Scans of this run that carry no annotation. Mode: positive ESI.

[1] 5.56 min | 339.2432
337.232, 5.9; 337.103, 100.0; 309.180, 5.0; 163.074, 4.7; 105.035, 8.3

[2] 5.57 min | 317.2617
299.257, 11.9; 282.250, 8.1; 263.233, 10.2; 245.226, 15.6; 207.178, 8.1; 169.122, 7.1; 155.144, 8.5; 150.061, 14.0; 149.059, 100.0; 147.120, 9.0; 141.124, 8.1; 106.038, 6.9; 105.033, 40.8; 97.098, 7.3

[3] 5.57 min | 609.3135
609.323, 100.0; 607.339, 22.2; 593.374, 14.0; 574.273, 12.1; 571.359, 12.5; 447.321, 11.7; 339.256, 12.8; 338.095, 14.8; 337.098, 12.1; 267.162, 13.2; 200.071, 11.3; 135.080, 18.7; 126.102, 12.1; 109.103, 11.3

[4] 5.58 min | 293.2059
293.209, 100.0; 291.191, 14.1; 277.210, 18.4; 276.201, 17.9; 275.198, 37.9; 223.133, 45.6; 193.121, 10.4; 163.110, 10.1; 159.113, 15.5; 149.096, 17.1; 133.100, 10.7; 121.100, 15.2; 119.085, 10.1; 95.049, 14.9

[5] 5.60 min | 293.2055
291.195, 9.3; 277.212, 12.8; 276.203, 11.5; 275.199, 23.6; 257.187, 13.0; 223.134, 18.2; 201.122, 9.1; 191.143, 9.6; 177.127, 21.1; 160.122, 10.3; 152.115, 13.0; 151.112, 100.0; 133.100, 9.3; 105.069, 9.8

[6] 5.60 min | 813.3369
811.472, 61.1; 753.340, 68.5; 633.283, 87.0; 574.274, 87.0; 573.271, 100.0; 363.148, 55.6; 269.181, 53.7; 251.177, 66.6; 247.170, 55.6; 209.126, 53.7; 180.087, 55.6; 165.070, 61.1; 120.087, 55.6; 107.084, 61.1

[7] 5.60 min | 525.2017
525.207, 100.0; 523.349, 14.0; 523.291, 6.4; 489.349, 6.7; 453.342, 6.9; 449.717, 6.0; 320.223, 6.2; 305.094, 6.4; 241.106, 7.7; 203.139, 6.0; 185.133, 7.9; 161.132, 6.0; 125.095, 5.6; 121.063, 6.0

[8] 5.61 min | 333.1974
333.201, 11.7; 315.195, 6.3; 297.239, 4.8; 150.062, 7.7; 149.059, 100.0; 105.032, 15.7

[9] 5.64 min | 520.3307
517.316, 8.8; 503.328, 18.3; 502.328, 25.9; 337.276, 9.3; 258.104, 11.0; 221.116, 9.9; 185.075, 11.1; 184.072, 100.0; 164.078, 11.3; 163.076, 39.0; 125.000, 24.8; 117.092, 18.9; 105.033, 12.8; 104.107, 68.8

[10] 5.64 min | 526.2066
526.213, 100.0; 523.424, 31.0; 507.491, 26.0; 475.375, 35.0; 455.344, 33.0; 439.363, 28.0; 375.196, 29.0; 295.189, 35.0; 183.139, 27.0; 179.011, 25.0; 173.134, 27.0; 165.129, 33.0; 157.084, 37.0; 133.102, 25.0

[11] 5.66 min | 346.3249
331.173, 28.7; 328.321, 86.2; 317.089, 28.7; 310.309, 80.5; 306.168, 32.2; 293.290, 27.6; 245.130, 29.9; 185.154, 27.6; 164.074, 86.2; 163.075, 70.1; 149.096, 27.6; 149.059, 100.0; 123.047, 31.0; 106.035, 51.7

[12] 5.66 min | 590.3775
572.386, 24.2; 428.336, 25.0; 411.323, 20.0; 410.326, 100.0; 337.104, 26.7; 282.163, 12.5; 275.151, 18.3; 275.121, 21.7; 227.123, 13.3; 209.151, 15.4; 156.098, 15.0; 138.088, 17.1; 135.082, 17.9; 117.067, 14.6

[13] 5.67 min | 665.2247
663.404, 5.6; 663.339, 8.9; 662.424, 8.9; 647.417, 6.0; 501.276, 5.4; 366.132, 6.1; 365.127, 6.3; 352.123, 22.0; 351.118, 100.0; 350.861, 5.6; 338.108, 6.3; 337.103, 43.1; 278.160, 5.6; 165.106, 5.8

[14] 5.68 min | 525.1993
487.339, 45.0; 473.351, 100.0; 437.228, 43.3; 433.296, 43.3; 348.141, 45.0; 325.155, 48.4; 282.153, 50.0; 281.122, 46.7; 265.165, 55.0; 198.163, 46.7; 161.135, 43.3; 157.110, 43.3; 119.083, 41.7; 114.098, 41.7

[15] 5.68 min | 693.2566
691.398, 13.3; 517.297, 10.1; 466.287, 11.5; 383.203, 10.1; 367.150, 11.9; 366.140, 31.3; 365.133, 100.0; 352.126, 13.3; 351.121, 45.7; 321.117, 9.7; 235.005, 10.8; 169.090, 10.8; 163.073, 10.4; 131.087, 9.4

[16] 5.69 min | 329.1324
329.136, 7.8; 327.333, 9.1; 297.234, 9.1; 296.291, 9.4; 231.212, 10.4; 163.074, 51.4; 150.062, 17.0; 149.059, 100.0; 135.120, 7.0; 120.055, 12.5; 119.049, 56.2; 109.102, 8.1; 105.032, 47.3; 91.055, 11.7

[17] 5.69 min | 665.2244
663.395, 6.4; 662.373, 5.1; 352.121, 19.4; 351.120, 100.0; 338.107, 11.8; 337.151, 4.3; 337.104, 65.0

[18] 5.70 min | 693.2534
381.111, 5.7; 367.240, 5.7; 366.136, 20.9; 365.134, 100.0; 361.192, 5.9; 352.122, 24.2; 351.119, 80.2; 271.086, 5.7; 246.130, 5.9; 227.144, 8.1; 171.098, 6.4; 131.084, 6.2; 127.966, 5.7; 99.043, 5.9

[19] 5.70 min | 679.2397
677.395, 4.9; 367.141, 4.2; 366.138, 17.2; 365.135, 64.1; 352.122, 21.6; 351.119, 100.0; 338.108, 10.3; 337.102, 24.1

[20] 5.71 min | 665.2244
663.378, 14.2; 663.325, 11.7; 647.462, 9.0; 645.430, 8.2; 628.431, 7.9; 365.141, 12.8; 352.122, 37.4; 351.119, 100.0; 343.213, 8.2; 338.107, 18.6; 337.102, 95.4; 321.160, 8.7; 289.180, 8.5; 199.152, 9.6

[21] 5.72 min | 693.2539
691.449, 10.2; 518.171, 10.9; 383.200, 13.2; 366.137, 15.0; 365.135, 100.0; 352.119, 26.3; 351.118, 54.2; 347.206, 10.2; 337.097, 16.5; 269.155, 9.8; 243.095, 13.2; 236.103, 10.2; 176.108, 10.9; 155.132, 9.8

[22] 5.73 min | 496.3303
478.329, 7.5; 413.752, 6.3; 395.220, 6.1; 345.268, 7.2; 302.135, 6.1; 249.132, 7.2; 213.135, 5.8; 185.076, 11.7; 184.073, 100.0; 127.111, 6.1; 126.004, 5.6; 124.999, 10.5; 105.064, 6.8; 98.986, 5.6

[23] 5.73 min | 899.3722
895.390, 60.7; 544.335, 58.9; 479.237, 100.0; 449.083, 58.9; 277.219, 66.1; 277.191, 78.6; 235.148, 75.0; 211.152, 71.4; 209.129, 92.9; 207.117, 67.9; 168.091, 75.0; 161.094, 60.7; 131.083, 80.4; 105.068, 58.9

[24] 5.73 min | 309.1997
293.210, 13.5; 291.196, 4.2; 247.202, 4.3; 194.126, 20.7; 193.122, 100.0; 123.044, 5.0

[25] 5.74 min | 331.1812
167.105, 4.2; 150.064, 12.3; 149.060, 100.0; 125.095, 4.8; 106.037, 7.7; 105.033, 26.6

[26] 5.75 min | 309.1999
293.213, 8.8; 292.197, 7.1; 291.193, 11.3; 291.145, 5.6; 250.101, 5.1; 247.206, 5.8; 233.119, 4.6; 217.059, 4.6; 209.119, 4.5; 194.127, 14.9; 193.121, 100.0; 125.097, 7.6; 123.043, 12.7; 119.083, 6.1

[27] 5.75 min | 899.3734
899.383, 100.0; 896.461, 12.6; 895.439, 11.5; 849.348, 12.6; 546.670, 10.1; 479.239, 11.5; 437.740, 12.6; 419.216, 15.1; 367.168, 13.3; 337.213, 13.0; 163.112, 15.8; 159.088, 9.7; 145.100, 16.2; 109.102, 11.2

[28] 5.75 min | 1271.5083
1268.585, 68.8; 1267.588, 92.5; 1213.491, 61.3; 1212.511, 100.0; 1211.502, 68.8; 1151.492, 96.3; 1092.477, 53.8; 1091.464, 82.5; 1032.457, 51.3; 1031.445, 68.8; 912.384, 80.0; 791.348, 60.0; 259.142, 47.5; 233.133, 55.0

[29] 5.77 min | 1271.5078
1266.561, 54.8; 1213.526, 48.8; 1212.518, 100.0; 1211.515, 54.8; 1151.484, 92.9; 1092.475, 75.0; 1091.480, 75.0; 1031.452, 54.8; 971.414, 44.0; 911.404, 50.0; 329.179, 42.9; 283.143, 41.7; 231.138, 44.0; 219.121, 39.3

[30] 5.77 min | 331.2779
293.210, 5.2; 259.248, 5.1; 151.061, 4.9; 150.062, 8.1; 149.059, 100.0; 105.032, 34.4

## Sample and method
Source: Homo sapiens
MS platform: maXis
Run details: material: skin swab
Data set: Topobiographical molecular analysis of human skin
